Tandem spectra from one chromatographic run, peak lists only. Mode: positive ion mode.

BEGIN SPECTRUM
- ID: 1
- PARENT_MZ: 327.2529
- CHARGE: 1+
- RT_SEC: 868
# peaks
MZ 56.9851 h 143
MZ 69.0930 h 57
MZ 71.0101 h 63
MZ 80.9550 h 62
MZ 85.0780 h 67
MZ 95.0650 h 80
MZ 97.1041 h 56
MZ 98.9871 h 999
MZ 123.0820 h 70
MZ 153.0080 h 154
MZ 174.9750 h 151
MZ 215.0750 h 124
MZ 229.1570 h 80
MZ 233.0401 h 224
MZ 250.9940 h 115
MZ 271.1230 h 174
MZ 281.1380 h 65
MZ 309.2070 h 206
END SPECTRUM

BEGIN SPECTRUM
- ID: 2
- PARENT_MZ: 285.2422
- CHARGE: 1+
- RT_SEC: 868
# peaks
MZ 56.9941 h 855
MZ 68.9680 h 592
MZ 81.0850 h 657
MZ 83.0530 h 441
MZ 83.9690 h 482
MZ 85.1080 h 596
MZ 97.1230 h 429
MZ 99.0120 h 872
MZ 109.0831 h 999
MZ 123.1230 h 616
MZ 142.0370 h 612
MZ 143.0510 h 988
MZ 144.1320 h 827
MZ 147.0491 h 535
MZ 159.8460 h 470
MZ 229.0660 h 451
MZ 267.1590 h 710
MZ 269.0060 h 682
END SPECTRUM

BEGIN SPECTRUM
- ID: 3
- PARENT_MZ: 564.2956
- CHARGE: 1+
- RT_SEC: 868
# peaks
MZ 104.0070 h 101
MZ 119.0731 h 308
MZ 120.0281 h 135
MZ 129.0250 h 57
MZ 133.0990 h 999
MZ 134.0780 h 400
MZ 134.9630 h 100
MZ 163.0961 h 56
MZ 184.0360 h 263
MZ 185.0230 h 54
MZ 279.0021 h 128
MZ 279.9690 h 84
MZ 280.2990 h 61
MZ 312.1800 h 84
MZ 338.1600 h 53
MZ 414.1051 h 77
MZ 415.2020 h 145
MZ 507.3100 h 180
END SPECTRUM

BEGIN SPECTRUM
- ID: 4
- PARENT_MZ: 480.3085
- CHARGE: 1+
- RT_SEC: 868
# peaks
MZ 57.0230 h 68
MZ 71.0100 h 88
MZ 84.9960 h 71
MZ 86.0960 h 104
MZ 88.9670 h 71
MZ 120.9151 h 78
MZ 133.1040 h 102
MZ 148.8681 h 75
MZ 184.1100 h 999
MZ 226.9220 h 65
MZ 241.0160 h 89
MZ 243.0511 h 71
MZ 285.3011 h 98
MZ 297.1750 h 87
MZ 301.0561 h 79
MZ 368.2820 h 75
MZ 373.0811 h 70
MZ 462.2880 h 167
END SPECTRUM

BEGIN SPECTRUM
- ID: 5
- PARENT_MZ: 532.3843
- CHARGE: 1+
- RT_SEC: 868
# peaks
MZ 71.0050 h 297
MZ 89.0881 h 904
MZ 132.9970 h 999
MZ 134.0130 h 323
MZ 148.9740 h 256
MZ 165.0731 h 333
MZ 166.9830 h 252
MZ 177.0750 h 460
MZ 221.0240 h 635
MZ 224.9731 h 691
MZ 233.1760 h 217
MZ 239.1040 h 450
MZ 277.1990 h 477
MZ 278.1320 h 757
MZ 298.7430 h 272
MZ 396.2860 h 256
MZ 404.1541 h 515
MZ 516.3000 h 803
END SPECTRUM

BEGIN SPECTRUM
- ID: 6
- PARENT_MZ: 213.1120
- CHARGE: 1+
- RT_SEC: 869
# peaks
MZ 55.0131 h 651
MZ 56.9901 h 509
MZ 69.0250 h 999
MZ 71.0091 h 209
MZ 81.0621 h 313
MZ 83.0151 h 268
MZ 93.0370 h 227
MZ 95.0860 h 281
MZ 97.0640 h 365
MZ 99.0301 h 358
MZ 109.1300 h 247
MZ 111.0350 h 305
MZ 121.1320 h 268
MZ 131.0620 h 209
MZ 142.9950 h 317
MZ 149.0261 h 217
MZ 156.9960 h 518
MZ 171.1620 h 270
END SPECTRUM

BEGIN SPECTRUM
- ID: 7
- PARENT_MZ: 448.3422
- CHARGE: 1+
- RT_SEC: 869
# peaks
MZ 56.9790 h 52
MZ 60.0260 h 122
MZ 69.0010 h 44
MZ 70.9951 h 48
MZ 81.0210 h 97
MZ 85.0380 h 424
MZ 93.0270 h 48
MZ 95.1050 h 113
MZ 107.1340 h 49
MZ 119.0291 h 58
MZ 133.0600 h 129
MZ 135.0990 h 56
MZ 149.0090 h 93
MZ 149.9620 h 73
MZ 156.9320 h 71
MZ 227.1330 h 52
MZ 362.0000 h 85
MZ 448.3481 h 999
END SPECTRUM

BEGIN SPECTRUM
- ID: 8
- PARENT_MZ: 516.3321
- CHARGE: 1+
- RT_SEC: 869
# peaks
MZ 85.0891 h 81
MZ 86.0401 h 118
MZ 89.0980 h 31
MZ 102.1301 h 999
MZ 119.0151 h 258
MZ 135.0750 h 51
MZ 146.9801 h 243
MZ 311.2761 h 281
MZ 415.2270 h 37
MZ 457.2470 h 519
END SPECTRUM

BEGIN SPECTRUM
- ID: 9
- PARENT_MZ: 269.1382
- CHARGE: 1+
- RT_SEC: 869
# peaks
MZ 54.9400 h 418
MZ 57.0030 h 345
MZ 69.0480 h 223
MZ 71.0110 h 166
MZ 81.0410 h 131
MZ 84.9910 h 109
MZ 88.0371 h 203
MZ 91.0970 h 259
MZ 95.0340 h 196
MZ 99.1011 h 999
MZ 100.0690 h 541
MZ 105.0350 h 169
MZ 109.1280 h 232
MZ 121.1470 h 157
MZ 123.1520 h 112
MZ 138.0931 h 97
MZ 158.0420 h 217
MZ 214.1050 h 193
END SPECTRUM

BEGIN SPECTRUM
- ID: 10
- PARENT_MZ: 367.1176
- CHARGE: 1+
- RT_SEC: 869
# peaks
MZ 56.9730 h 249
MZ 59.0261 h 238
MZ 69.0280 h 140
MZ 81.0410 h 117
MZ 84.9310 h 132
MZ 95.0040 h 159
MZ 97.0730 h 155
MZ 123.1120 h 132
MZ 197.0960 h 367
MZ 203.1591 h 160
MZ 225.9410 h 155
MZ 244.0771 h 427
MZ 253.1950 h 236
MZ 307.0641 h 154
MZ 309.1550 h 999
MZ 311.2150 h 227
MZ 331.2650 h 151
MZ 349.2130 h 396
END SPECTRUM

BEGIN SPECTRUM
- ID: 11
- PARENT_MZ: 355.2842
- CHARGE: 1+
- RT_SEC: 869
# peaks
MZ 56.9421 h 221
MZ 69.0880 h 103
MZ 72.9850 h 681
MZ 91.0220 h 651
MZ 95.0630 h 114
MZ 109.0800 h 117
MZ 119.1540 h 138
MZ 123.1110 h 111
MZ 165.0580 h 109
MZ 174.9970 h 225
MZ 231.0560 h 305
MZ 249.1370 h 163
MZ 267.1100 h 128
MZ 269.0431 h 191
MZ 285.0260 h 999
MZ 299.1370 h 311
MZ 319.1151 h 103
MZ 337.3160 h 103
END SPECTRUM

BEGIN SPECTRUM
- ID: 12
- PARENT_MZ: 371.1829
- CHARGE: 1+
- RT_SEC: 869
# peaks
MZ 71.0070 h 165
MZ 72.9630 h 172
MZ 91.0650 h 455
MZ 101.0480 h 262
MZ 110.9800 h 82
MZ 129.1040 h 682
MZ 147.0300 h 999
MZ 149.0480 h 108
MZ 151.0470 h 55
MZ 167.0380 h 118
MZ 169.0000 h 72
MZ 268.9420 h 92
MZ 285.0031 h 387
MZ 299.0850 h 98
MZ 301.0570 h 135
MZ 303.0291 h 186
MZ 353.3800 h 38
MZ 355.0360 h 196
END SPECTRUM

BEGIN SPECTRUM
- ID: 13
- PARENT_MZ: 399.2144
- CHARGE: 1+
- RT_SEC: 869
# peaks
MZ 54.9351 h 271
MZ 57.0051 h 594
MZ 58.9730 h 63
MZ 85.0370 h 103
MZ 99.0291 h 105
MZ 101.0260 h 351
MZ 111.0030 h 96
MZ 119.0770 h 78
MZ 123.1480 h 40
MZ 124.9811 h 51
MZ 129.0370 h 72
MZ 143.0440 h 214
MZ 199.0531 h 999
MZ 202.1381 h 38
MZ 213.0490 h 64
MZ 242.9940 h 35
MZ 299.1330 h 438
MZ 315.1310 h 77
END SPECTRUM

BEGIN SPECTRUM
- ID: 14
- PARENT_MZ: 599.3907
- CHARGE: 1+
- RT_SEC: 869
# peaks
MZ 102.0320 h 199
MZ 123.0670 h 56
MZ 149.0520 h 47
MZ 184.1520 h 205
MZ 216.0710 h 196
MZ 298.1151 h 336
MZ 302.0460 h 93
MZ 321.2420 h 49
MZ 329.1270 h 54
MZ 337.2340 h 59
MZ 339.1761 h 118
MZ 385.3620 h 179
MZ 431.9791 h 48
MZ 499.3300 h 97
MZ 525.4920 h 63
MZ 539.1810 h 52
MZ 581.3560 h 147
MZ 599.3950 h 999
END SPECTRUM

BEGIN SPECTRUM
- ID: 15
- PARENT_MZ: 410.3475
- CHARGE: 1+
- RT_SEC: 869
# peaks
MZ 56.9780 h 999
MZ 71.0461 h 875
MZ 81.0130 h 331
MZ 83.0751 h 686
MZ 85.0700 h 896
MZ 88.0311 h 272
MZ 89.0201 h 795
MZ 101.1150 h 227
MZ 101.9951 h 524
MZ 133.0370 h 863
MZ 184.1020 h 238
MZ 195.1190 h 350
MZ 202.0940 h 342
MZ 228.9830 h 415
MZ 229.9220 h 530
MZ 239.1131 h 430
MZ 350.1501 h 307
MZ 393.3840 h 365
END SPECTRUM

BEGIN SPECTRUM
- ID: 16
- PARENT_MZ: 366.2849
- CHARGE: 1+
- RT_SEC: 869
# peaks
MZ 56.9861 h 999
MZ 58.9740 h 298
MZ 71.0301 h 834
MZ 83.0410 h 211
MZ 85.0611 h 685
MZ 89.0701 h 354
MZ 101.0550 h 397
MZ 123.0771 h 301
MZ 127.0830 h 217
MZ 133.0420 h 331
MZ 137.1270 h 255
MZ 148.9790 h 626
MZ 157.1640 h 407
MZ 205.0790 h 318
MZ 303.2820 h 209
MZ 331.0700 h 348
MZ 348.3300 h 322
MZ 349.1650 h 373
END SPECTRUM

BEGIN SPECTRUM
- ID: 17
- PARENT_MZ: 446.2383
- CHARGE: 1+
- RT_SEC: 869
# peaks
MZ 56.9441 h 127
MZ 71.0891 h 219
MZ 73.0791 h 146
MZ 88.9800 h 52
MZ 91.0230 h 139
MZ 99.0900 h 159
MZ 121.0321 h 93
MZ 133.0960 h 220
MZ 137.1061 h 50
MZ 149.0040 h 999
MZ 167.0620 h 209
MZ 223.2060 h 77
MZ 225.1101 h 87
MZ 342.9871 h 155
MZ 359.0230 h 161
MZ 360.3081 h 54
MZ 360.9230 h 343
MZ 429.2480 h 54
END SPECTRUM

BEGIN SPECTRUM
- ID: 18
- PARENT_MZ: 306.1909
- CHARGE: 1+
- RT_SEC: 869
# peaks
MZ 55.0120 h 63
MZ 56.9040 h 80
MZ 73.0330 h 116
MZ 87.9980 h 183
MZ 94.9920 h 63
MZ 99.1190 h 999
MZ 109.0740 h 68
MZ 111.0690 h 66
MZ 113.1070 h 121
MZ 123.0130 h 72
MZ 163.9270 h 81
MZ 165.0970 h 91
MZ 204.1200 h 59
MZ 213.0691 h 69
MZ 227.1291 h 83
MZ 260.2150 h 113
MZ 263.9960 h 55
MZ 288.1230 h 228
END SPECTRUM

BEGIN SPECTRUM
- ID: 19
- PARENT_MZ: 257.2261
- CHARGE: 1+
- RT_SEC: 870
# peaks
MZ 56.9731 h 999
MZ 81.0220 h 643
MZ 95.0990 h 654
MZ 105.1040 h 436
MZ 107.0920 h 475
MZ 108.0611 h 764
MZ 123.0831 h 493
MZ 133.0950 h 364
MZ 135.1160 h 484
MZ 135.9491 h 432
MZ 145.1090 h 482
MZ 147.0680 h 807
MZ 161.0501 h 506
MZ 173.0260 h 598
MZ 175.2270 h 609
MZ 187.1331 h 392
MZ 201.1741 h 914
MZ 229.1220 h 414
END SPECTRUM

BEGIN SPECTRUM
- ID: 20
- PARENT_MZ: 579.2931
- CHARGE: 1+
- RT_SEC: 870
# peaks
MZ 80.9410 h 120
MZ 83.0220 h 69
MZ 95.1271 h 148
MZ 98.9520 h 71
MZ 109.0031 h 162
MZ 119.0440 h 90
MZ 121.0931 h 102
MZ 123.0470 h 81
MZ 133.0680 h 120
MZ 149.1041 h 114
MZ 150.9910 h 71
MZ 154.9470 h 753
MZ 163.0611 h 74
MZ 245.2321 h 262
MZ 263.1711 h 442
MZ 317.1371 h 107
MZ 337.3370 h 999
MZ 561.3120 h 93
END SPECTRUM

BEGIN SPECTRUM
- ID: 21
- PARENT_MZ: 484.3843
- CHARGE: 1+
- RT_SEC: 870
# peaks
MZ 57.0250 h 195
MZ 81.0130 h 210
MZ 85.0410 h 386
MZ 89.0870 h 999
MZ 102.0831 h 343
MZ 123.0590 h 406
MZ 133.0280 h 702
MZ 177.0590 h 203
MZ 184.1501 h 182
MZ 216.1030 h 352
MZ 284.2180 h 899
MZ 284.6840 h 377
MZ 285.2980 h 256
MZ 285.7401 h 131
MZ 327.2590 h 355
MZ 335.2390 h 142
MZ 431.2501 h 161
MZ 467.3510 h 359
END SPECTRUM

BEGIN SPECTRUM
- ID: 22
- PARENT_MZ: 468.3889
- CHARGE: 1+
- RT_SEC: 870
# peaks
MZ 184.0941 h 999
MZ 285.3080 h 50
MZ 450.3510 h 132
END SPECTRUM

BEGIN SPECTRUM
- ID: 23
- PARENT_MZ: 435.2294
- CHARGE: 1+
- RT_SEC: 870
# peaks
MZ 56.9580 h 52
MZ 99.0881 h 94
MZ 119.1421 h 164
MZ 121.1590 h 35
MZ 123.1450 h 37
MZ 149.0990 h 40
MZ 202.1130 h 39
MZ 267.0001 h 423
MZ 323.1010 h 999
MZ 379.2721 h 915
MZ 417.2760 h 62
END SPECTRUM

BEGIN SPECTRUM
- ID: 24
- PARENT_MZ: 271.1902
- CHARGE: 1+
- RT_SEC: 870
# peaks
MZ 54.9250 h 549
MZ 57.0490 h 556
MZ 68.9770 h 331
MZ 81.1100 h 198
MZ 83.1060 h 196
MZ 88.0270 h 267
MZ 91.0060 h 545
MZ 95.1190 h 303
MZ 99.0590 h 999
MZ 100.0291 h 481
MZ 105.0501 h 269
MZ 109.0630 h 356
MZ 109.9911 h 183
MZ 122.9840 h 210
MZ 138.0141 h 236
MZ 158.1431 h 436
MZ 214.2310 h 364
MZ 228.2570 h 280
END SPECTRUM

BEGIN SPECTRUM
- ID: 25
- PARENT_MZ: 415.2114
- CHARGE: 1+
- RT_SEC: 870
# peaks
MZ 84.9930 h 35
MZ 90.9630 h 34
MZ 109.0740 h 31
MZ 119.0831 h 999
MZ 124.0711 h 32
MZ 133.0291 h 45
MZ 134.9870 h 38
MZ 136.1341 h 40
MZ 149.1161 h 41
MZ 165.0370 h 47
MZ 205.1941 h 35
MZ 320.3040 h 42
MZ 360.9400 h 32
MZ 361.2830 h 46
MZ 381.2720 h 82
MZ 399.2910 h 159
END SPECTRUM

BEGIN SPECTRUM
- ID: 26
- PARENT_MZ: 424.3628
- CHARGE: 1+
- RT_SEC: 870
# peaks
MZ 60.0091 h 197
MZ 69.0920 h 85
MZ 81.0460 h 31
MZ 83.0741 h 71
MZ 84.9911 h 999
MZ 95.0880 h 34
MZ 99.0300 h 33
MZ 111.1330 h 31
MZ 144.1270 h 52
MZ 245.2590 h 31
END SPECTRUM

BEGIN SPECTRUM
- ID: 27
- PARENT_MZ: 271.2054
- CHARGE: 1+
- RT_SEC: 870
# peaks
MZ 54.9591 h 570
MZ 56.9341 h 941
MZ 67.0750 h 307
MZ 69.0040 h 738
MZ 71.0201 h 389
MZ 81.0960 h 932
MZ 82.9861 h 812
MZ 85.0480 h 307
MZ 95.0471 h 999
MZ 97.0850 h 800
MZ 106.9970 h 412
MZ 111.1090 h 330
MZ 121.1500 h 673
MZ 123.1560 h 396
MZ 135.0980 h 286
MZ 147.0460 h 300
MZ 163.0780 h 543
MZ 253.1270 h 561
END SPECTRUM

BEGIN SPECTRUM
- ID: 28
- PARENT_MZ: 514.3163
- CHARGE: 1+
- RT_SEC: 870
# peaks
MZ 83.0040 h 88
MZ 85.0640 h 81
MZ 88.0260 h 466
MZ 89.0940 h 144
MZ 102.0740 h 164
MZ 119.1111 h 412
MZ 133.0340 h 185
MZ 134.9890 h 89
MZ 216.1500 h 71
MZ 243.1530 h 90
MZ 256.1360 h 125
MZ 284.8361 h 76
MZ 310.2310 h 206
MZ 407.3371 h 109
MZ 443.3990 h 194
MZ 455.2811 h 158
MZ 461.2340 h 75
MZ 514.3181 h 999
END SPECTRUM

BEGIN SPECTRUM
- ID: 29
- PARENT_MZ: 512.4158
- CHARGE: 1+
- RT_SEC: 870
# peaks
MZ 57.0660 h 321
MZ 59.0060 h 134
MZ 71.0300 h 379
MZ 88.0210 h 144
MZ 89.0021 h 999
MZ 101.0510 h 144
MZ 104.1251 h 661
MZ 117.1250 h 180
MZ 133.0540 h 990
MZ 177.1080 h 571
MZ 184.0571 h 971
MZ 257.2410 h 130
MZ 283.2960 h 122
MZ 327.0570 h 338
MZ 456.2350 h 102
MZ 459.2700 h 345
MZ 494.3540 h 98
MZ 495.4140 h 651
END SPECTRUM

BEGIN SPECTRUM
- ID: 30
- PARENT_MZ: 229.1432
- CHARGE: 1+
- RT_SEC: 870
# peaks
MZ 54.9351 h 199
MZ 57.0650 h 130
MZ 83.0190 h 114
MZ 85.0470 h 75
MZ 88.0851 h 150
MZ 94.9970 h 114
MZ 100.0841 h 999
MZ 105.0640 h 70
MZ 108.0100 h 303
MZ 109.0150 h 89
MZ 114.1090 h 188
MZ 115.1090 h 108
MZ 145.1170 h 146
MZ 151.0060 h 109
MZ 159.0280 h 85
MZ 169.0480 h 91
MZ 187.2390 h 71
MZ 211.1260 h 100
END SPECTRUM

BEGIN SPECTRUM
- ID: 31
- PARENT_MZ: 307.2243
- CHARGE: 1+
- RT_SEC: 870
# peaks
MZ 56.9531 h 289
MZ 68.9790 h 267
MZ 81.0200 h 271
MZ 83.0820 h 211
MZ 85.0900 h 254
MZ 95.0820 h 338
MZ 97.1240 h 266
MZ 107.0750 h 242
MZ 109.1060 h 331
MZ 121.0990 h 999
MZ 123.0741 h 316
MZ 149.0080 h 317
MZ 212.8910 h 194
MZ 247.2950 h 261
MZ 251.0630 h 424
MZ 260.9791 h 213
MZ 289.0160 h 260
MZ 289.3220 h 325
END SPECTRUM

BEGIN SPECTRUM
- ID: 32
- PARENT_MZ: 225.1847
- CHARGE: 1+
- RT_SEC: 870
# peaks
MZ 54.9230 h 999
MZ 57.0090 h 149
MZ 69.0330 h 91
MZ 78.9570 h 131
MZ 81.0340 h 417
MZ 83.1030 h 41
MZ 85.0021 h 43
MZ 95.0711 h 91
MZ 104.9940 h 512
MZ 109.0731 h 77
MZ 123.1460 h 60
MZ 137.0701 h 35
MZ 141.1460 h 36
MZ 147.0670 h 86
MZ 154.9960 h 45
MZ 165.0761 h 35
MZ 169.0600 h 40
MZ 197.0701 h 58
END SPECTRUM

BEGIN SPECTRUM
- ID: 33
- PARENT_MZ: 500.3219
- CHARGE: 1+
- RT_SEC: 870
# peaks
MZ 74.0020 h 321
MZ 85.0140 h 99
MZ 86.0760 h 176
MZ 89.0050 h 141
MZ 102.1340 h 999
MZ 109.0550 h 96
MZ 133.0480 h 139
MZ 149.0430 h 109
MZ 195.1710 h 108
MZ 283.1110 h 79
MZ 289.1850 h 75
MZ 353.2930 h 150
MZ 359.2650 h 307
MZ 409.2370 h 254
MZ 429.2661 h 111
MZ 437.1761 h 233
MZ 465.3710 h 84
MZ 483.2860 h 256
END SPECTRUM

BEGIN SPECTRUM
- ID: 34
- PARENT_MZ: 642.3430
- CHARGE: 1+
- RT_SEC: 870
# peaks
MZ 80.9700 h 111
MZ 89.0221 h 158
MZ 119.1290 h 478
MZ 133.0050 h 189
MZ 135.0730 h 858
MZ 173.0250 h 225
MZ 177.1021 h 125
MZ 191.0161 h 999
MZ 233.2111 h 100
MZ 325.3540 h 149
MZ 419.2270 h 110
MZ 462.1880 h 166
MZ 475.3501 h 93
MZ 490.3841 h 116
MZ 542.3100 h 101
MZ 569.0470 h 169
MZ 571.3810 h 105
MZ 586.1511 h 450
END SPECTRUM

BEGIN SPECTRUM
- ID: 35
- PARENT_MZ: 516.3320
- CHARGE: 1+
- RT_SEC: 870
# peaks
MZ 81.0490 h 155
MZ 91.1180 h 162
MZ 119.0930 h 383
MZ 146.9740 h 669
MZ 201.9521 h 329
MZ 216.1730 h 151
MZ 221.1680 h 410
MZ 225.0681 h 360
MZ 238.9940 h 316
MZ 284.1140 h 171
MZ 285.1620 h 388
MZ 312.2310 h 352
MZ 379.0410 h 170
MZ 457.1450 h 261
MZ 458.1210 h 999
MZ 485.2990 h 212
MZ 486.3350 h 169
MZ 499.2281 h 324
END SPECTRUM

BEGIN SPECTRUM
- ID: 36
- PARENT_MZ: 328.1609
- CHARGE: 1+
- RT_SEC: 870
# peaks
MZ 54.9860 h 49
MZ 57.0420 h 67
MZ 73.0100 h 69
MZ 85.0240 h 46
MZ 91.0051 h 55
MZ 97.0500 h 40
MZ 98.9100 h 167
MZ 122.9881 h 96
MZ 145.0480 h 62
MZ 201.9660 h 44
MZ 220.9920 h 649
MZ 225.0571 h 205
MZ 227.0541 h 86
MZ 234.0840 h 49
MZ 239.0961 h 999
MZ 250.7951 h 41
MZ 268.1350 h 46
MZ 311.1841 h 44
END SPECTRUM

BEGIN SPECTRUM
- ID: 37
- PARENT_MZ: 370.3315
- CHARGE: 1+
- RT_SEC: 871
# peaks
MZ 56.9470 h 154
MZ 85.0960 h 135
MZ 102.1090 h 97
MZ 119.0340 h 406
MZ 120.0061 h 148
MZ 121.0930 h 99
MZ 123.1110 h 177
MZ 148.9590 h 869
MZ 149.9890 h 470
MZ 167.0260 h 779
MZ 167.9580 h 512
MZ 202.2240 h 99
MZ 281.9500 h 144
MZ 299.1680 h 482
MZ 300.0680 h 999
MZ 327.2600 h 98
MZ 328.1341 h 360
MZ 335.1990 h 213
END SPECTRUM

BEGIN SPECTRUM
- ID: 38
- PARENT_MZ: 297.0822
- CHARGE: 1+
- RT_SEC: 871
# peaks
MZ 56.9121 h 630
MZ 69.0290 h 294
MZ 72.9990 h 336
MZ 81.0190 h 493
MZ 91.0561 h 383
MZ 95.1130 h 401
MZ 97.1170 h 352
MZ 109.1481 h 397
MZ 133.9920 h 351
MZ 226.0550 h 534
MZ 227.0750 h 574
MZ 227.9790 h 777
MZ 241.2821 h 359
MZ 265.8740 h 282
MZ 267.9790 h 332
MZ 280.1360 h 384
MZ 281.9920 h 659
MZ 284.0460 h 999
END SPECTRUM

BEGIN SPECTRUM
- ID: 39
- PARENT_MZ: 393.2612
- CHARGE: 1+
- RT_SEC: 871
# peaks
MZ 57.0070 h 444
MZ 69.0550 h 146
MZ 71.0330 h 386
MZ 85.0750 h 364
MZ 89.0570 h 196
MZ 95.0141 h 177
MZ 123.0820 h 297
MZ 133.1190 h 322
MZ 148.9780 h 644
MZ 150.0930 h 181
MZ 151.0340 h 252
MZ 181.1060 h 178
MZ 255.0741 h 150
MZ 319.2150 h 147
MZ 333.2190 h 139
MZ 337.0900 h 999
MZ 357.2540 h 213
MZ 375.2851 h 801
END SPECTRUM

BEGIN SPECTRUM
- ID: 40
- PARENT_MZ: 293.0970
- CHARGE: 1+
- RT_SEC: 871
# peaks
MZ 56.9100 h 30
MZ 95.0731 h 39
MZ 101.0380 h 144
MZ 109.1200 h 34
MZ 123.0161 h 999
MZ 149.0121 h 130
MZ 197.0460 h 121
MZ 257.2260 h 38
MZ 275.2580 h 57
END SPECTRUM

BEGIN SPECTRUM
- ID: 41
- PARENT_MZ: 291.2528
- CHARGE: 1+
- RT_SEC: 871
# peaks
MZ 56.9600 h 631
MZ 70.9940 h 334
MZ 80.9950 h 308
MZ 85.0430 h 999
MZ 89.0060 h 520
MZ 95.1150 h 325
MZ 105.1130 h 215
MZ 109.1020 h 349
MZ 121.0701 h 590
MZ 123.0831 h 501
MZ 135.0580 h 311
MZ 147.1070 h 227
MZ 151.0651 h 231
MZ 175.1100 h 213
MZ 199.1000 h 259
MZ 215.2440 h 290
MZ 255.1790 h 399
MZ 273.2801 h 635
END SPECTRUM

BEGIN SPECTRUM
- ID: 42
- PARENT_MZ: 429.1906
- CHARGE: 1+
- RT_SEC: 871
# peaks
MZ 73.0481 h 105
MZ 91.0441 h 132
MZ 98.9441 h 286
MZ 119.0981 h 67
MZ 133.0300 h 999
MZ 139.1190 h 88
MZ 140.0350 h 46
MZ 149.0251 h 75
MZ 166.9400 h 51
MZ 185.0620 h 55
MZ 203.1040 h 200
MZ 204.1470 h 176
MZ 205.1630 h 113
MZ 208.9690 h 115
MZ 324.9861 h 53
MZ 341.0060 h 78
MZ 359.0180 h 470
MZ 411.1340 h 59
END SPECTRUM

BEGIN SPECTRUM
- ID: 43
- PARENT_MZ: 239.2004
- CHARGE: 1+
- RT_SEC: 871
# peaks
MZ 57.0720 h 252
MZ 68.9461 h 118
MZ 71.0370 h 121
MZ 72.9670 h 155
MZ 81.0950 h 161
MZ 89.0270 h 118
MZ 91.0900 h 358
MZ 95.0660 h 144
MZ 105.0090 h 193
MZ 109.0061 h 136
MZ 119.1200 h 243
MZ 123.0680 h 244
MZ 133.1170 h 158
MZ 137.0461 h 100
MZ 163.1950 h 99
MZ 179.1490 h 999
MZ 193.0820 h 183
MZ 221.1640 h 519
END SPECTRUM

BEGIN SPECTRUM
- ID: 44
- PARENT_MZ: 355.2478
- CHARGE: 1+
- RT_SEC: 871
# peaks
MZ 57.0111 h 194
MZ 69.0710 h 59
MZ 72.9830 h 638
MZ 83.1200 h 77
MZ 85.0841 h 76
MZ 91.0100 h 572
MZ 95.1220 h 77
MZ 97.1111 h 91
MZ 109.1420 h 69
MZ 119.0780 h 86
MZ 165.0820 h 80
MZ 175.0670 h 132
MZ 231.0280 h 227
MZ 249.1400 h 97
MZ 267.2650 h 73
MZ 269.0620 h 121
MZ 284.9901 h 999
MZ 299.1610 h 213
END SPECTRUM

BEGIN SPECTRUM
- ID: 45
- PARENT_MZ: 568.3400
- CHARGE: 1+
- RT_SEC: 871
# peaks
MZ 184.0350 h 999
MZ 185.0571 h 223
END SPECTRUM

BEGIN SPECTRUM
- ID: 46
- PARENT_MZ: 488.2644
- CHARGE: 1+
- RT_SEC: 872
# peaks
MZ 56.9630 h 128
MZ 71.0591 h 215
MZ 74.0651 h 331
MZ 89.0861 h 691
MZ 119.0581 h 518
MZ 121.0980 h 284
MZ 133.1181 h 786
MZ 135.0880 h 154
MZ 147.0060 h 91
MZ 165.0421 h 450
MZ 177.1480 h 270
MZ 209.0580 h 221
MZ 233.1581 h 324
MZ 271.0640 h 118
MZ 277.1330 h 666
MZ 321.2350 h 66
MZ 359.2620 h 999
MZ 471.3280 h 513
END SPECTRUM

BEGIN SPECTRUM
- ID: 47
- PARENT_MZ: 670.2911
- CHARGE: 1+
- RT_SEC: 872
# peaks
MZ 336.9810 h 33
MZ 391.1560 h 30
MZ 393.1200 h 30
MZ 469.1270 h 44
MZ 523.1981 h 295
MZ 525.2560 h 248
MZ 541.2521 h 139
MZ 551.2401 h 115
MZ 579.2680 h 999
MZ 581.3010 h 368
MZ 597.2630 h 862
MZ 607.3470 h 118
MZ 635.3680 h 717
MZ 653.3720 h 938
END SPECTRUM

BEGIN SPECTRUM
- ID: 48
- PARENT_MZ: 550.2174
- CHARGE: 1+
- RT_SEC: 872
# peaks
MZ 72.9650 h 292
MZ 149.1061 h 320
MZ 167.0630 h 321
MZ 221.1550 h 594
MZ 222.0200 h 548
MZ 222.9510 h 584
MZ 224.9590 h 564
MZ 226.0490 h 412
MZ 227.0441 h 439
MZ 239.0220 h 999
MZ 239.9790 h 949
MZ 241.1310 h 621
MZ 241.9650 h 318
MZ 295.0840 h 339
MZ 297.1750 h 423
MZ 300.0421 h 429
MZ 371.0431 h 602
MZ 372.1220 h 675
END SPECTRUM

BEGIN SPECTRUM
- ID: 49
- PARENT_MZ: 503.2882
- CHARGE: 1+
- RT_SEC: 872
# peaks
MZ 86.0451 h 73
MZ 88.0301 h 636
MZ 89.0790 h 269
MZ 120.1191 h 72
MZ 121.0040 h 201
MZ 123.1150 h 329
MZ 133.1010 h 114
MZ 136.0500 h 999
MZ 149.0600 h 127
MZ 165.0260 h 314
MZ 167.0740 h 119
MZ 168.0860 h 634
MZ 218.1781 h 102
MZ 299.1010 h 270
MZ 409.1460 h 116
MZ 467.2200 h 93
MZ 485.1320 h 132
MZ 486.2501 h 92
END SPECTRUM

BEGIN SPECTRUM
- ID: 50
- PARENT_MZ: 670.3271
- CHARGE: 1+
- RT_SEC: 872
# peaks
MZ 469.1350 h 38
MZ 523.2600 h 313
MZ 525.2230 h 206
MZ 541.2470 h 145
MZ 551.2791 h 84
MZ 579.2900 h 999
MZ 581.3391 h 425
MZ 597.2870 h 945
MZ 607.3270 h 89
MZ 635.3500 h 740
MZ 652.8931 h 34
MZ 653.3370 h 985
END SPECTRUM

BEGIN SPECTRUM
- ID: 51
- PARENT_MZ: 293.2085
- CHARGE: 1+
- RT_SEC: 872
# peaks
MZ 56.9611 h 54
MZ 95.0310 h 48
MZ 101.1131 h 166
MZ 109.1190 h 50
MZ 123.0581 h 999
MZ 149.0130 h 144
MZ 197.0650 h 152
MZ 219.0410 h 37
MZ 257.2050 h 63
MZ 275.1721 h 52
END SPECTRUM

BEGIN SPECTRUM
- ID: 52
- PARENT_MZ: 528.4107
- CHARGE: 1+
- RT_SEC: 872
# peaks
MZ 56.9761 h 118
MZ 71.0160 h 148
MZ 85.0331 h 403
MZ 87.9740 h 98
MZ 88.9860 h 999
MZ 114.0860 h 79
MZ 117.0731 h 123
MZ 133.1480 h 898
MZ 177.0291 h 262
MZ 202.1771 h 94
MZ 221.0091 h 92
MZ 273.2040 h 82
MZ 328.1360 h 79
MZ 371.1981 h 187
MZ 457.3280 h 116
MZ 469.3051 h 167
MZ 475.3690 h 112
MZ 511.4510 h 194
END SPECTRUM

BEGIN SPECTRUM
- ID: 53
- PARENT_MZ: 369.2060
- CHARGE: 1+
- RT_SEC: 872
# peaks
MZ 72.9410 h 64
MZ 91.0081 h 45
MZ 119.0900 h 406
MZ 149.0310 h 975
MZ 166.9731 h 851
MZ 225.0040 h 68
MZ 280.9970 h 190
MZ 283.0410 h 50
MZ 298.9781 h 999
MZ 327.0910 h 444
MZ 351.2890 h 46
END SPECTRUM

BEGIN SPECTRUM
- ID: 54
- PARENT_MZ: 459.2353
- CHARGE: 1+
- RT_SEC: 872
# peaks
MZ 73.0060 h 203
MZ 91.1130 h 150
MZ 119.0710 h 132
MZ 148.9780 h 420
MZ 167.0030 h 540
MZ 200.9571 h 96
MZ 221.0730 h 541
MZ 225.0791 h 816
MZ 226.8020 h 71
MZ 239.0930 h 618
MZ 259.0010 h 79
MZ 295.1280 h 229
MZ 298.9280 h 423
MZ 299.3150 h 192
MZ 313.1790 h 225
MZ 369.0540 h 81
MZ 371.1840 h 999
MZ 403.2870 h 188
END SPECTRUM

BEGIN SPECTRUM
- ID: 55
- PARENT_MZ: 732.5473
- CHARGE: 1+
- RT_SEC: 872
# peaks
MZ 70.9350 h 209
MZ 85.0710 h 160
MZ 87.0780 h 171
MZ 89.1250 h 934
MZ 111.1400 h 105
MZ 117.1130 h 132
MZ 118.9840 h 81
MZ 123.1470 h 89
MZ 133.0300 h 999
MZ 175.1191 h 137
MZ 176.9720 h 151
MZ 183.9790 h 431
MZ 367.3591 h 95
MZ 402.9190 h 116
MZ 433.4610 h 94
MZ 437.1001 h 103
MZ 547.3401 h 146
MZ 714.3900 h 127
END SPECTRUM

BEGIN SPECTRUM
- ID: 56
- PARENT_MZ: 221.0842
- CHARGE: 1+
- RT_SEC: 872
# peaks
MZ 56.9400 h 67
MZ 69.0120 h 50
MZ 73.0171 h 256
MZ 75.0070 h 90
MZ 81.0991 h 44
MZ 91.1021 h 194
MZ 93.0660 h 102
MZ 95.0920 h 67
MZ 121.0780 h 63
MZ 135.0371 h 55
MZ 139.0761 h 48
MZ 148.9940 h 999
MZ 165.0091 h 44
MZ 177.2051 h 49
MZ 181.0050 h 47
MZ 195.1730 h 44
MZ 208.9431 h 185
MZ 211.0480 h 59
END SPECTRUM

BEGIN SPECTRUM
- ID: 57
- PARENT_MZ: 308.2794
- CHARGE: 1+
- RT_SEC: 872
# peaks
MZ 57.0100 h 608
MZ 59.0530 h 166
MZ 68.9800 h 156
MZ 71.0860 h 320
MZ 81.1131 h 142
MZ 85.0151 h 443
MZ 89.0161 h 999
MZ 93.0350 h 108
MZ 95.0290 h 243
MZ 101.0741 h 417
MZ 107.1031 h 97
MZ 109.1230 h 116
MZ 115.1491 h 123
MZ 121.0840 h 147
MZ 128.9640 h 118
MZ 132.9841 h 304
MZ 151.0540 h 681
MZ 291.3450 h 110
END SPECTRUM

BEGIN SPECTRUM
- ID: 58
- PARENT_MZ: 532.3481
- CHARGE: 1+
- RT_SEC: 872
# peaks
MZ 71.0631 h 263
MZ 87.0950 h 99
MZ 120.9921 h 214
MZ 133.1201 h 999
MZ 147.0940 h 114
MZ 158.9610 h 166
MZ 165.0470 h 319
MZ 177.1331 h 305
MZ 209.1270 h 274
MZ 233.2290 h 331
MZ 257.1581 h 101
MZ 277.2170 h 757
MZ 313.1821 h 128
MZ 321.2291 h 168
MZ 359.0910 h 97
MZ 395.2931 h 165
MZ 403.3231 h 509
MZ 515.4200 h 573
END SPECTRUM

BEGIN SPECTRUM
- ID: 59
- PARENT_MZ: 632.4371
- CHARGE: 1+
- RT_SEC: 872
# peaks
MZ 69.0681 h 196
MZ 82.9540 h 137
MZ 85.0961 h 224
MZ 87.0150 h 277
MZ 89.0050 h 872
MZ 125.1600 h 203
MZ 131.0531 h 330
MZ 133.0741 h 999
MZ 164.9770 h 123
MZ 174.8860 h 124
MZ 177.0620 h 220
MZ 245.1840 h 287
MZ 271.0340 h 140
MZ 289.2370 h 578
MZ 416.7800 h 140
MZ 491.4680 h 154
MZ 614.1210 h 122
MZ 615.3600 h 125
END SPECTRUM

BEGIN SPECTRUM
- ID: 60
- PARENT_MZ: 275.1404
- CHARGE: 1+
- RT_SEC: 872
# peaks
MZ 81.0420 h 52
MZ 92.9921 h 54
MZ 95.1110 h 133
MZ 105.0130 h 999
MZ 121.0470 h 73
MZ 123.0670 h 62
MZ 137.1210 h 63
MZ 147.1880 h 55
MZ 149.1071 h 67
MZ 175.0870 h 58
MZ 187.1770 h 53
MZ 191.0860 h 60
MZ 197.0031 h 551
MZ 201.0410 h 67
MZ 215.1500 h 66
MZ 219.1741 h 52
MZ 257.1790 h 309
MZ 275.1421 h 954
END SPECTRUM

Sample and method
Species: Homo sapiens
Acquired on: Orbitrap Eclipse
Material: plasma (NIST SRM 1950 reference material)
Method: MS/MS in quadrupole linear ion trap
Dataset: Maximizing MS/MS Acquisition for Lipidomics Using Capillary Separation and Orbitrap Tribrid Mass Spectrometer
Tags: lipidomics, nanoLC, tribrid instrument
